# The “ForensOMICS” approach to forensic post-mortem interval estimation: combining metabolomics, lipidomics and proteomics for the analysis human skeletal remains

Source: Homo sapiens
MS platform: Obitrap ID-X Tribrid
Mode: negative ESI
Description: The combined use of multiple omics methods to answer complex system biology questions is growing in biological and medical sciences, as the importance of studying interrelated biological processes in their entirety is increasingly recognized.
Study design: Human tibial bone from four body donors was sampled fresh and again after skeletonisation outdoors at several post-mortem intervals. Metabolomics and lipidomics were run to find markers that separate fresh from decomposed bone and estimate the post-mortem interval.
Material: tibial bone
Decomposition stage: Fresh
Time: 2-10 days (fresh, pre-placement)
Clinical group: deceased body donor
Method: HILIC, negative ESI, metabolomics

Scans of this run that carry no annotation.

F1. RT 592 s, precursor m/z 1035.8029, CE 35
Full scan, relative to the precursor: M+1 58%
139.989|0.513;181.132|0.586;184.971|0.578;188.862|0.683;203.832|0.697;281.246|1.000;283.955|0.636;398.093|0.798;435.035|0.753;693.490|0.806;785.171|0.872;894.821|0.769;925.807|0.870

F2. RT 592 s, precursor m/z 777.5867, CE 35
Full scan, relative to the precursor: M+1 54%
100.076|0.062;100.933|0.797;115.920|0.532;118.973|0.063;143.000|0.068;158.975|1.000;192.924|0.073;304.914|0.109;416.029|0.106;491.244|0.103;496.761|0.099;721.728|0.100

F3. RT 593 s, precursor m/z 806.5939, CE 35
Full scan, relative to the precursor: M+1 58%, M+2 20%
100.933|0.161;115.920|0.080;158.974|0.180;610.509|0.032;627.518|0.261;628.521|1.000;760.617|0.542

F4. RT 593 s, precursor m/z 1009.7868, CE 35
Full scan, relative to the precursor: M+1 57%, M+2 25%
101.995|0.608;110.006|0.538;112.869|0.463;138.875|0.715;163.007|0.633;163.982|0.670;172.081|0.640;193.136|0.726;207.846|0.725;281.247|1.000;549.513|0.780;783.171|0.998

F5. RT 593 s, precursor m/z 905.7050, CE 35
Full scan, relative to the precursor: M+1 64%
100.889|0.333;102.007|0.384;105.115|0.457;121.983|0.483;128.851|0.487;150.831|0.493;169.838|0.491;287.840|0.555;388.380|0.626;392.038|0.562;498.204|0.783;633.331|0.594;727.587|1.000

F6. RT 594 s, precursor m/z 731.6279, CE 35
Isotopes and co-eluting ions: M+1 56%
84.009|0.160;138.005|0.073;291.844|0.072;341.065|0.071;376.242|0.078;376.786|0.076;403.774|0.075;407.421|0.074;462.288|0.278;463.290|0.494;476.536|0.071;552.336|0.182;553.340|0.567;595.388|0.296;646.616|0.153;685.438|1.000

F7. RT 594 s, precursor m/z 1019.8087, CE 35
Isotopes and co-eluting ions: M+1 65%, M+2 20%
103.000|0.460;105.021|0.587;122.010|0.536;125.145|0.582;132.070|0.558;184.163|1.000;232.194|0.846;284.781|0.897;335.293|0.860;336.954|0.764;490.883|0.872;659.030|0.873;1002.029|0.956

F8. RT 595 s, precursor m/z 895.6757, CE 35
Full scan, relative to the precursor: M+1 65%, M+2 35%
92.023|0.079;103.870|0.094;105.090|0.124;144.019|0.141;151.036|0.138;177.127|0.172;203.178|0.155;230.941|0.165;262.825|0.179;500.831|0.195;545.537|0.186;624.210|0.188;694.178|0.191;849.574|1.000

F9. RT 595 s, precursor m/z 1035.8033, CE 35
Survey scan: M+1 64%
169.802|0.270;281.247|1.000;536.023|0.357;583.550|0.376;669.462|0.417

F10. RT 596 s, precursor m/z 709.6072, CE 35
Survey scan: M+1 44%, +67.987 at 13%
126.038|0.860;170.963|0.856;190.158|0.849;308.317|0.911;378.236|1.000

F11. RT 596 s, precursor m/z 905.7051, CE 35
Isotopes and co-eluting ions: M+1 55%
130.862|0.644;293.211|0.977;332.323|0.914;438.403|0.851;568.406|0.833;610.508|0.915;769.641|1.000

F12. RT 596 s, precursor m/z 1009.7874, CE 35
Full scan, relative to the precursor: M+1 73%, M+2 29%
106.887|0.409;128.128|0.487;255.231|0.854;259.032|0.778;326.823|0.702;655.447|0.727;930.264|1.000;945.597|0.847

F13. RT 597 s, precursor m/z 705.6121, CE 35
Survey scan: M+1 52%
84.009|1.000;226.197|0.558;255.160|0.591;410.391|0.515;620.598|0.729

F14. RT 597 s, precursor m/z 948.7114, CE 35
172.820|0.678;186.953|0.752;205.129|0.810;239.225|0.826;279.971|0.802;299.788|0.804;364.005|0.778;494.878|0.938;607.933|0.825;716.556|1.000;902.187|0.935

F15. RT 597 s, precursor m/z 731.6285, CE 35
84.009|0.087;122.146|0.067;179.202|0.073;200.005|0.064;230.230|0.073;375.239|0.095;376.243|0.109;386.717|0.075;436.020|0.073;443.070|0.063;462.288|0.364;463.290|0.585;493.747|0.074;552.339|0.214;553.340|0.805;571.347|0.068;584.749|0.070;594.384|0.100;595.388|0.594;595.562|0.069;685.438|1.000

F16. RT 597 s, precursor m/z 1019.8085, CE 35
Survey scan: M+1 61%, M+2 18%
113.019|0.521;116.006|0.552;157.194|0.696;173.805|0.732;193.944|0.654;235.791|0.740;271.707|0.913;397.088|0.844;455.553|1.000;651.020|0.786

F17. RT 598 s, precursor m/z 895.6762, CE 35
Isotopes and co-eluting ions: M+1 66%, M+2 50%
105.027|0.101;120.042|0.093;120.933|0.117;120.938|0.094;159.154|0.118;352.020|0.136;477.152|0.133;501.703|0.167;702.438|0.148;759.523|0.161;783.384|0.137;833.539|0.157;849.574|1.000

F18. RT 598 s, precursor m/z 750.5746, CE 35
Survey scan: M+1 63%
98.972|0.486;102.956|0.730;105.042|0.473;137.939|0.634;193.023|0.818;203.812|0.828;385.081|0.814;424.371|0.952;444.396|0.807;597.062|0.928;738.129|1.000

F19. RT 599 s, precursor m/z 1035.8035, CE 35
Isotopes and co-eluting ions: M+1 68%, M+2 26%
156.898|0.474;281.247|1.000;301.771|0.729;305.856|0.692;307.199|0.628;340.184|0.621;511.785|0.626;702.510|0.636;748.420|0.661

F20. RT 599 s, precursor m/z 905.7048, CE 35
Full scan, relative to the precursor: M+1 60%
184.851|0.577;238.226|0.599;441.497|0.905;645.217|0.619;659.268|0.672;727.588|0.959;859.687|1.000

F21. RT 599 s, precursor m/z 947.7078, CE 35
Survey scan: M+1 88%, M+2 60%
116.068|0.417;187.825|0.581;233.747|0.729;442.695|0.795;662.547|0.955;769.635|1.000

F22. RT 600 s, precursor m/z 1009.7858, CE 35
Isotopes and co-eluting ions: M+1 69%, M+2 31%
103.026|0.586;105.088|0.672;112.070|0.761;117.838|0.623;119.967|0.567;150.185|0.816;151.169|0.786;185.185|0.850;260.723|0.834;264.252|0.836;282.332|0.874;336.170|0.959;399.032|0.933;476.904|0.952;510.574|0.850;975.855|1.000

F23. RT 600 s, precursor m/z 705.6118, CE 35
100.364|0.071;108.525|0.072;118.512|0.073;119.641|0.065;124.760|0.066;129.888|0.062;139.198|0.085;173.405|1.000;181.266|0.072;203.493|0.074;219.082|0.072;272.528|0.078;432.379|0.070

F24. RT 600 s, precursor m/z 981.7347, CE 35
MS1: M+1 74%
119.038|0.337;124.915|0.412;137.838|0.512;155.866|0.382;167.985|0.397;178.208|0.464;259.084|0.534;310.963|0.607;456.848|0.564;517.592|0.632;554.128|0.528;701.398|0.541;701.476|0.637;937.677|1.000

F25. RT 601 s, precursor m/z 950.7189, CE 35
95.910|0.472;104.048|0.442;148.916|0.713;186.942|0.825;232.944|0.828;257.779|0.835;290.332|1.000;317.393|0.850;373.330|0.875;783.596|0.916;914.620|0.840;934.287|0.965

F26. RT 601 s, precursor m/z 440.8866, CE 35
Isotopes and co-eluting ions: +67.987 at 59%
73.090|0.045;85.037|0.049;146.960|0.437;174.955|1.000;199.859|0.054;273.715|0.048;291.157|0.049;304.912|0.960;357.382|0.047;357.923|0.045

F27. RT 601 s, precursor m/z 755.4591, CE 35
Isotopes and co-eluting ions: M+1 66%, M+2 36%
131.836|0.037;158.181|0.042;164.817|0.045;394.273|0.051;505.321|0.060;577.312|0.082;577.357|0.788;619.404|0.292;679.310|0.056;709.454|1.000

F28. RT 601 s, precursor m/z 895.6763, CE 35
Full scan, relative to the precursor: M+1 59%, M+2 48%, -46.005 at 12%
96.892|0.110;96.964|0.083;98.116|0.086;124.941|0.135;136.958|0.136;144.102|0.129;153.839|0.167;183.925|0.148;193.843|0.161;239.950|0.174;501.748|0.190;713.595|0.197;799.230|0.178;849.573|1.000

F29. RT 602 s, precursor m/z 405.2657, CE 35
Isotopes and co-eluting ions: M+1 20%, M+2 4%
108.946|0.036;306.695|0.034;331.266|0.114;332.268|1.000;334.171|0.036;360.261|0.073

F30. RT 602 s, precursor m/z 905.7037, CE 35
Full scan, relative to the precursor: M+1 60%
102.999|0.287;153.874|0.458;159.018|0.523;245.924|0.571;314.051|0.583;456.445|0.584;727.591|1.000

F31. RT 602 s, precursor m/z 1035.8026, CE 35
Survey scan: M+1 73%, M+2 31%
101.292|0.091;102.189|0.060;103.896|0.061;106.372|0.061;108.193|0.075;111.420|0.096;173.399|0.405;173.409|1.000;177.718|0.096;191.310|0.117;195.583|0.101;202.472|0.118;246.651|0.107;248.688|0.107;260.417|0.111;329.411|0.120;892.516|0.125

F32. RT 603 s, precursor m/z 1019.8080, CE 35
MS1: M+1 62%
108.928|0.522;121.162|0.504;125.012|0.533;140.975|0.779;176.948|0.668;248.992|0.785;264.233|0.679;264.296|0.814;555.693|0.962;579.209|1.000;613.263|0.784;786.995|0.860

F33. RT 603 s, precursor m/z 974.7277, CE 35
97.972|0.139;102.140|0.162;111.039|0.193;244.743|0.343;331.982|0.312;374.351|0.276;491.068|0.300;778.553|0.451;796.561|1.000

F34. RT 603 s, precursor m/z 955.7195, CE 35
224.897|0.031;309.834|0.031;417.046|0.030;526.178|0.031;579.231|0.032;621.938|0.035;687.483|0.058;774.540|0.050;776.549|0.060;777.542|0.352;794.310|0.032;802.573|0.073;819.580|0.174;891.623|0.068;909.645|1.000

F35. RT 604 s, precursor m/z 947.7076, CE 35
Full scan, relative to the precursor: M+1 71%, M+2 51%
105.136|0.792;119.085|0.698;127.880|0.637;141.901|0.726;187.077|0.741;197.838|0.884;204.104|0.828;242.832|0.811;244.788|1.000;298.329|0.890;476.268|0.845;599.474|0.928;830.440|0.946

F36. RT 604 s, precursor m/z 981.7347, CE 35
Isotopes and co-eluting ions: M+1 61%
101.923|0.092;105.072|0.091;151.902|0.128;153.915|0.114;226.903|0.146;257.261|0.145;417.849|0.164;498.391|0.197;935.668|1.000

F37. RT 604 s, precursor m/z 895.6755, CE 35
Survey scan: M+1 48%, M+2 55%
94.905|0.066;102.919|0.062;105.064|0.093;127.976|0.090;148.111|0.104;158.816|0.124;300.160|0.124;325.284|0.125;432.376|0.137;455.039|0.132;544.708|0.140;658.110|0.162;658.845|0.152;759.520|0.187;849.572|1.000

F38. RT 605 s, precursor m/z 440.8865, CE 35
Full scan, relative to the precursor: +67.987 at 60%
86.123|0.053;91.881|0.049;105.006|0.055;145.193|0.057;146.960|0.347;156.078|0.056;174.955|1.000;196.039|0.061;208.137|0.052;280.926|0.057;304.912|0.775;313.060|0.060;371.422|0.055;382.288|0.049

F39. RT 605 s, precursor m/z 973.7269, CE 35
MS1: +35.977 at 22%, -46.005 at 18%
102.958|0.066;106.860|0.059;116.087|0.067;133.967|0.071;134.944|0.075;142.944|0.066;159.043|0.083;273.851|0.105;425.847|0.106;567.087|0.110;777.550|0.537;794.558|0.129;795.560|1.000;909.644|0.211

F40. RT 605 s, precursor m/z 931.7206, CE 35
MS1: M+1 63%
105.018|0.087;133.970|0.091;168.901|0.125;255.231|0.418;279.232|0.263;281.247|0.187;293.210|0.347;375.795|0.173;529.658|0.131;530.680|0.156;750.206|0.160;777.549|0.333;794.554|0.148;795.561|1.000;867.595|0.284

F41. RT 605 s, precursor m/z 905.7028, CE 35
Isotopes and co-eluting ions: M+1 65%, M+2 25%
105.045|0.291;111.075|0.362;154.937|0.565;195.064|0.465;208.126|0.505;229.792|0.496;528.639|0.628;727.586|0.708;730.337|0.550;769.637|0.800;842.388|0.594;859.687|1.000

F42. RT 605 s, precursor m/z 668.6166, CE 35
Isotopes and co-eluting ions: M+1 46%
105.114|0.237;378.231|0.326;455.293|0.310;534.681|0.280;624.618|1.000;660.258|0.318

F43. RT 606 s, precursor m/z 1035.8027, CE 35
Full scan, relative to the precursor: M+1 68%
105.954|0.497;286.967|0.960;708.579|1.000;837.931|0.853

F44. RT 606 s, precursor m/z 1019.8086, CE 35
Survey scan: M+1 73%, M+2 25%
102.064|0.528;105.045|0.539;135.928|0.556;197.854|0.706;216.067|0.709;229.104|0.783;284.955|0.720;285.798|0.710;300.314|0.832;309.749|0.727;369.362|1.000;390.981|0.783;411.204|0.889;754.191|0.855;827.408|0.947;991.894|0.883

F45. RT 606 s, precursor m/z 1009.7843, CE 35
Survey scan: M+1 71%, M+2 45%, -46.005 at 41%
103.914|0.406;105.096|0.612;107.973|0.537;109.997|0.418;112.039|0.457;118.990|0.432;121.138|0.578;125.126|0.552;287.350|1.000;402.256|0.689;413.909|0.694;428.880|0.778;506.523|0.854

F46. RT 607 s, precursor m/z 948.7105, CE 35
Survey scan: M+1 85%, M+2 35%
97.130|0.604;105.144|0.524;128.936|0.631;138.033|0.661;200.197|0.865;207.799|0.867;260.204|0.897;324.926|1.000;351.254|0.798;582.697|0.940

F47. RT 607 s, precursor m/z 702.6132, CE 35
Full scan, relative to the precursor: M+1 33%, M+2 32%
101.025|0.672;123.922|0.619;162.147|0.745;200.209|0.727;270.866|0.673;323.850|0.828;334.727|0.843;472.512|0.775;572.342|0.833;656.447|0.813;702.621|1.000

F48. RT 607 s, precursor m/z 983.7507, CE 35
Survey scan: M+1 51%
104.138|0.483;125.126|0.536;199.761|0.767;215.835|0.735;286.951|0.729;313.279|0.749;331.270|0.986;532.214|0.780;558.390|0.951;653.785|0.891;789.969|1.000;946.814|0.930

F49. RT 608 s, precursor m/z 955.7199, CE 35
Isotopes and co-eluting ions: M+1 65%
302.125|0.032;577.652|0.033;761.500|0.037;776.548|0.037;777.540|0.275;802.570|0.040;819.581|0.179;891.628|0.064;909.644|1.000

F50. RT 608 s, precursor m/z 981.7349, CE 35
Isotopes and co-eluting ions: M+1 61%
105.092|0.121;105.109|0.108;221.034|0.208;233.907|0.192;237.823|0.201;328.991|0.177;374.382|0.216;395.933|0.195;430.847|0.215;463.870|0.212;803.570|0.264;935.668|1.000

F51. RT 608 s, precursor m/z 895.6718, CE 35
100.057|0.073;105.140|0.113;129.108|0.090;133.006|0.085;139.948|0.095;188.898|0.104;196.887|0.108;274.275|0.127;314.130|0.132;759.521|0.198;849.573|1.000;886.596|0.165

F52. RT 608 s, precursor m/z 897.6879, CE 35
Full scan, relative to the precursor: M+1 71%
95.993|0.240;120.909|0.289;159.958|0.342;164.892|0.405;176.839|0.421;369.889|0.412;452.694|0.396;506.055|0.490;509.530|0.430;578.675|0.530;759.781|0.476;851.579|1.000

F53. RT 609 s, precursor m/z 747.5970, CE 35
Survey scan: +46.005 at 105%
87.870|0.222;92.975|0.227;102.012|0.248;105.023|0.324;112.985|1.000;113.897|0.304;131.960|0.323;134.908|0.340;152.949|0.415;157.864|0.436;223.179|0.536;247.091|0.403;292.820|0.472;337.355|0.493;353.186|0.484;364.811|0.517

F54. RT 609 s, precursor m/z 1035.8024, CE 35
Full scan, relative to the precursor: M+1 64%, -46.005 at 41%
114.971|0.521;118.947|0.538;124.019|0.630;148.976|0.664;162.162|0.687;210.064|0.736;216.041|0.764;264.020|0.750;352.864|0.817;388.459|0.862;478.190|0.883;495.363|1.000;520.153|0.850;630.651|0.875

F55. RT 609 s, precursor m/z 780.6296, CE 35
89.926|0.341;101.131|0.540;112.985|1.000;116.017|0.512;119.992|0.528;125.966|0.642;130.951|0.615;283.005|0.802;426.155|0.892

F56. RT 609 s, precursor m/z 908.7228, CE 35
99.852|0.345;105.874|0.380;128.895|0.521;139.965|0.456;165.037|0.455;269.889|0.604;428.070|0.613;862.627|1.000

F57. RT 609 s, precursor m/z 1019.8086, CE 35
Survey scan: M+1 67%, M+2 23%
146.086|0.899;178.941|0.682;347.341|0.961;414.983|0.871;438.106|0.797;497.453|0.800;549.408|0.775;553.850|1.000;581.389|0.852;633.150|0.947;791.871|0.946;882.818|0.868

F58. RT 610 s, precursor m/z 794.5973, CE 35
90.878|0.089;100.933|0.734;111.855|0.094;115.920|0.562;123.859|0.095;158.974|1.000;292.858|0.119;292.879|0.115;510.556|0.127

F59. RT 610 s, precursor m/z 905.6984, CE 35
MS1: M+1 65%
112.936|0.691;149.847|0.769;168.068|0.796;168.958|0.912;176.093|0.822;210.931|0.914;222.966|0.902;256.964|0.937;393.996|1.000;586.535|0.985

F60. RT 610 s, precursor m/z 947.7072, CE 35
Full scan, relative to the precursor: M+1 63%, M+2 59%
132.985|0.609;143.887|0.615;211.867|0.769;212.949|0.751;239.007|0.933;245.054|0.769;257.318|0.808;284.333|0.774;337.955|0.946;372.797|0.817;809.552|1.000;835.270|0.870

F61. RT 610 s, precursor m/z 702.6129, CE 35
81.092|0.491;84.071|0.570;105.123|0.498;105.133|0.533;156.079|0.629;185.080|0.554;386.756|0.706;702.616|1.000

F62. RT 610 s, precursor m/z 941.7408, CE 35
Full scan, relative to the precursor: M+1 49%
107.977|0.266;110.057|0.263;113.892|0.275;149.806|0.331;177.190|0.366;195.821|0.361;205.076|0.434;366.359|0.500;370.995|0.459;423.004|0.388;444.961|0.459;680.752|0.439;800.135|0.463;895.627|1.000

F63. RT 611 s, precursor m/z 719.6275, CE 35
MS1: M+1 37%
84.874|0.163;87.925|0.150;114.940|0.160;118.111|0.171;174.883|0.163;198.253|0.170;252.919|0.170;579.002|0.212;617.673|0.202;627.523|1.000;655.554|0.258;673.564|0.900
